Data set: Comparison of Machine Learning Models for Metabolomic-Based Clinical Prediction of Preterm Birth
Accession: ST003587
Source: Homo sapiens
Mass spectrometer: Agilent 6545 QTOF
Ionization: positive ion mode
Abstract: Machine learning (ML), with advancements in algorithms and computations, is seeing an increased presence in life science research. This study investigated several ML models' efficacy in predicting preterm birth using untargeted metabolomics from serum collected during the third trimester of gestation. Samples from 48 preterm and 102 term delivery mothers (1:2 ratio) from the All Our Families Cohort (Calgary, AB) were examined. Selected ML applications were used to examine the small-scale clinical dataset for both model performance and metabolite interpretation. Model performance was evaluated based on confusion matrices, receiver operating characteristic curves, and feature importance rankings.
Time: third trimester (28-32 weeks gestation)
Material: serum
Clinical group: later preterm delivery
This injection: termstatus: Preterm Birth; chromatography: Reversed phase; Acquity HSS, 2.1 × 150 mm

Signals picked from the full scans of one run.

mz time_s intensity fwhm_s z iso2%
60.056 55 1.2e3 7 - -
396.008 55 9.8e2 6 - -
378.924 55 9.0e2 5 - -
154.059 55 5.7e2 2 - -
490.650 55 5.5e2 2 - -
316.110 55 5.2e2 9 - -
488.653 55 4.6e2 2 - -
196.865 55 1.6e3 4 - -
198.862 55 1.5e3 4 - -
318.969 55 1.3e3 6 - -
82.945 55 1.1e3 7 - -
320.966 55 9.7e2 6 - -
398.005 55 6.8e2 6 - -
147.118 55 5.1e2 7 - -
230.953 55 5.0e2 2 - -
263.008 55 5.0e2 6 - -
279.142 55 4.8e2 2 - -
182.058 56 2.3e3 2 - -
261.011 56 1.5e3 7 - -
74.097 56 7.7e2 4 - -
160.034 56 7.6e2 6 - -
152.069 56 1.8e3 10 - -
247.201 56 1.7e3 3 - -
309.178 56 5.1e2 2 - -
150.112 56 4.5e2 8 - -
291.191 56 2.4e3 3 1 -
228.170 56 1.7e3 3 - -
257.160 56 1.6e3 5 - -
287.196 56 1.5e3 5 - -
275.171 56 5.1e2 5 - -
455.964 56 4.7e2 6 - -
261.217 57 9.5e2 3 - -
376.156 57 5.6e2 3 - -
153.103 57 5.3e2 5 - -
143.118 57 1.4e3 4 - -
237.051 57 1.3e3 6 - -
116.107 57 1.2e3 4 - -
123.092 57 1.1e3 4 - -
332.167 57 1.0e3 3 - -
217.155 57 8.8e2 8 - -
